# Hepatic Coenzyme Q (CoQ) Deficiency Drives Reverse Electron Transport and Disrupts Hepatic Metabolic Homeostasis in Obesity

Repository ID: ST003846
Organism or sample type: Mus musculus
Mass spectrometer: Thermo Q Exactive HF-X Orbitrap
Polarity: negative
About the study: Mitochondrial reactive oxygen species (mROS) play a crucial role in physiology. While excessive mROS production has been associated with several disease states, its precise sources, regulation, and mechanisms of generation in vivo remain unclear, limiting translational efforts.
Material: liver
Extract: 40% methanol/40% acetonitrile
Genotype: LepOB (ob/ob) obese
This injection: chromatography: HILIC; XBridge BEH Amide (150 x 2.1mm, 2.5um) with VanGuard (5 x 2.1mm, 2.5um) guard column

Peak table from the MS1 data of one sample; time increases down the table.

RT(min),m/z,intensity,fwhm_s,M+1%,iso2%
0.26,217.063,1.3e4,29,-,-
0.36,154.948,1.0e5,22,-,-
0.48,105.955,6.1e4,22,-,-
0.48,173.958,4.1e4,31,-,-
0.58,181.917,3.9e4,30,-,-
0.62,95.980,3.8e4,38,-,-
0.62,180.942,3.7e4,34,-,-
0.62,141.048,1.5e4,21,-,-
0.67,132.896,1.3e4,16,-,-
0.72,154.948,1.4e5,21,-,-
0.72,103.957,1.4e5,7,-,-
0.74,76.970,1.2e5,43,-,-
0.76,182.940,1.7e4,47,-,-
0.76,136.991,1.3e4,63,-,-
0.78,178.944,1.2e5,60,-,-
0.78,82.030,8.6e4,20,-,-
0.78,173.958,7.3e4,37,-,-
0.78,118.970,3.3e4,36,-,-
0.78,328.984,2.4e4,43,-,-
0.78,155.947,1.9e4,22,-,-
0.78,438.946,1.6e4,38,-,-
0.78,310.935,1.6e4,15,-,-
0.78,226.801,1.4e4,40,-,-
0.78,180.840,1.4e4,24,-,-
0.78,370.890,1.3e4,36,-,-
0.78,301.072,1.2e4,15,-,-
0.81,116.973,7.7e4,60,-,-
0.81,196.994,6.0e4,58,-,-
0.81,180.943,4.3e4,10,-,-
0.81,270.942,2.9e4,64,-,-
0.81,140.987,2.3e4,14,-,-
0.81,356.955,2.1e4,21,-,-
0.81,216.946,2.0e4,34,-,-
0.81,272.883,2.0e4,25,-,-
0.81,492.962,1.9e4,34,-,-
0.81,100.986,1.8e4,53,-,-
0.81,144.976,1.3e4,49,-,-
0.83,174.955,3.7e4,64,-,-
0.85,182.922,4.1e4,25,-,-
0.92,180.942,3.4e4,12,-,-
0.92,142.996,3.0e4,63,-,-
0.92,210.959,1.6e4,63,-,-
0.92,203.835,1.3e4,18,-,-
0.92,336.964,1.3e4,32,-,-
0.95,236.759,1.3e5,38,-,-
0.95,105.955,7.0e4,31,-,-
0.95,248.847,1.4e4,20,-,-
0.95,180.813,1.4e4,59,-,-
0.97,254.961,4.2e4,45,-,-
0.97,116.918,2.8e4,44,-,-
0.97,286.974,2.5e4,66,-,-
0.97,135.971,2.3e4,50,-,-
0.97,217.063,2.0e4,15,-,-
0.97,184.919,1.8e4,41,-,-
0.97,178.986,1.3e4,29,-,-
1.00,181.917,4.9e4,18,-,-
1.00,182.922,3.5e4,9,-,-
1.00,238.757,2.8e4,32,-,-
1.00,218.922,1.4e4,28,-,-
1.02,141.048,3.0e4,14,-,-
1.02,272.891,1.4e4,31,-,-
1.05,236.953,3.6e4,40,-,-
1.05,236.992,3.0e4,39,-,-
1.05,216.924,2.1e4,49,-,-
1.07,338.999,8.9e4,68,-,-
1.07,322.967,8.1e4,45,-,-
1.07,246.981,7.0e4,64,-,-
1.07,117.929,6.9e4,11,-,-
1.07,232.979,4.4e4,61,-,-
1.07,404.970,4.1e4,40,-,-
1.07,362.960,3.7e4,45,-,-
1.07,195.906,3.7e4,45,-,-
1.07,182.922,3.5e4,8,-,-
1.07,421.002,3.4e4,43,-,-
1.07,263.013,2.8e4,45,-,-
1.07,114.934,2.7e4,36,-,-
1.07,398.953,2.5e4,45,-,-
1.07,428.932,2.3e4,18,-,-
1.07,207.927,2.2e4,47,-,-
1.07,135.929,2.2e4,66,-,-
1.07,352.929,2.2e4,29,-,-
1.07,386.921,1.8e4,40,-,-
1.07,314.945,1.6e4,22,-,-
1.07,352.946,1.5e4,39,-,-
1.07,486.973,1.5e4,42,-,-
1.09,374.992,1.5e5,46,-,-
1.09,76.970,1.3e5,9,-,-
1.09,671.489,1.2e5,4,-,-
1.09,179.919,1.1e5,65,-,-
1.09,114.921,1.1e5,37,-,-
1.09,381.009,1.0e5,40,-,-
1.09,160.908,6.4e4,40,-,-
1.09,158.909,6.4e4,50,-,-
1.09,114.920,6.4e4,40,-,-
1.09,305.023,4.1e4,40,-,-
1.09,456.995,4.0e4,39,-,-
1.09,414.985,3.9e4,45,-,-
1.09,143.916,3.1e4,22,-,-
1.09,463.012,2.9e4,39,-,-
1.09,96.978,2.9e4,65,-,-
1.09,132.896,2.4e4,15,-,-
1.09,444.963,1.9e4,38,-,-
1.09,204.968,1.9e4,7,-,-
1.09,126.905,1.8e4,25,-,-
1.09,480.957,1.8e4,9,-,-
1.09,356.943,1.7e4,19,-,-
1.09,178.843,1.7e4,26,-,-
1.09,118.927,1.6e4,17,-,-
1.09,317.977,1.6e4,8,-,-
1.09,99.926,1.6e4,7,-,-
1.09,176.843,1.6e4,8,-,-
1.11,158.911,1.5e5,44,-,-
1.11,647.489,1.5e5,5,39,-
1.11,293.180,1.4e5,4,-,-
1.11,223.020,1.3e5,65,-,-
1.11,701.537,1.2e5,8,-,-
1.11,309.222,9.9e4,6,-,-
1.11,702.542,9.7e4,5,60,-
1.11,773.536,9.0e4,13,-,-
1.11,771.521,7.5e4,6,-,-
1.11,361.202,7.4e4,4,-,-
1.11,727.554,6.6e4,8,-,-
1.11,637.505,6.2e4,5,-,-
1.11,166.040,4.7e4,5,-,-
1.11,297.047,4.6e4,9,-,-
1.11,597.474,4.4e4,5,-,-
1.11,149.010,4.0e4,5,-,-
1.11,621.474,3.9e4,6,-,-
1.11,352.213,2.8e4,11,-,-
1.11,627.476,2.6e4,5,-,-
1.11,143.071,2.5e4,9,-,-
1.11,221.104,1.9e4,12,-,-
1.11,359.015,1.9e4,13,-,-
1.11,98.907,1.9e4,39,-,-
1.11,182.989,1.7e4,43,-,-
1.11,168.030,1.7e4,7,-,-
1.11,123.020,1.7e4,16,-,-
1.11,496.988,1.5e4,39,-,-
1.11,219.010,1.4e4,8,-,-
1.11,181.960,1.3e4,13,-,-
1.13,318.980,1.5e5,4,-,-
1.13,417.322,1.0e5,8,31,-
1.13,105.960,9.9e4,6,-,-
1.13,368.977,9.8e4,8,-,-
1.13,596.526,7.6e4,9,-,-
1.13,331.192,6.6e4,5,-,-
1.13,91.022,6.6e4,6,-,-
1.13,439.307,6.3e4,5,-,-
1.13,314.078,5.6e4,6,-,-
1.13,208.935,5.3e4,8,-,-
1.13,205.160,5.2e4,8,-,-
1.13,267.091,3.6e4,9,-,-
1.13,242.176,3.5e4,10,-,-
1.13,219.176,3.2e4,18,-,-
1.13,315.075,3.0e4,6,-,-
1.13,163.088,2.6e4,13,-,-
1.13,312.731,2.3e4,5,-,-
1.13,216.946,2.2e4,9,-,-
1.13,215.015,2.2e4,6,-,-
1.13,132.840,2.1e4,8,-,-
1.13,210.932,2.0e4,11,-,-
1.13,96.970,1.4e4,20,-,-
1.15,311.169,1.4e5,5,-,-
1.15,317.176,1.3e5,5,-,-
1.15,233.155,5.1e4,74,-,-
1.15,212.835,4.7e4,13,-,-
1.15,148.907,2.8e4,6,-,-
1.15,375.996,1.9e4,39,-,-
1.15,137.061,1.5e4,32,-,-
1.15,94.975,1.4e4,6,-,-
1.15,140.956,1.4e4,12,-,-
1.17,432.221,1.5e5,4,-,-
1.17,151.040,1.3e5,5,-,-
1.17,240.059,1.2e5,9,-,-
1.17,363.181,1.2e5,10,23,-
1.17,745.503,7.9e4,7,-,-
1.17,334.987,4.0e4,10,-,-
1.17,359.187,3.9e4,6,-,-
1.17,214.833,3.9e4,9,-,-
1.17,224.028,3.1e4,10,-,-
1.17,191.108,2.0e4,10,-,-
1.19,333.171,1.4e5,6,-,-
1.19,377.236,9.4e4,6,-,-
1.19,227.794,8.8e4,9,-,-
1.19,373.165,4.7e4,5,-,-
1.19,157.871,3.9e4,6,-,-
1.19,365.197,3.1e4,11,-,-
1.22,269.249,1.4e5,6,-,-
1.22,760.495,1.3e5,5,45,-
1.22,862.564,1.1e5,5,-,-
1.22,786.510,6.3e4,5,-,-
1.22,341.270,5.1e4,5,-,-
1.22,251.129,4.8e4,4,-,-
1.24,127.897,1.2e5,18,-,-
1.24,737.496,1.1e5,5,-,-
1.24,275.202,1.1e5,4,-,-
1.24,815.565,8.4e4,5,-,-
1.24,746.513,7.7e4,7,-,-
1.24,379.212,6.3e4,6,-,-
1.24,93.035,5.9e4,12,-,-
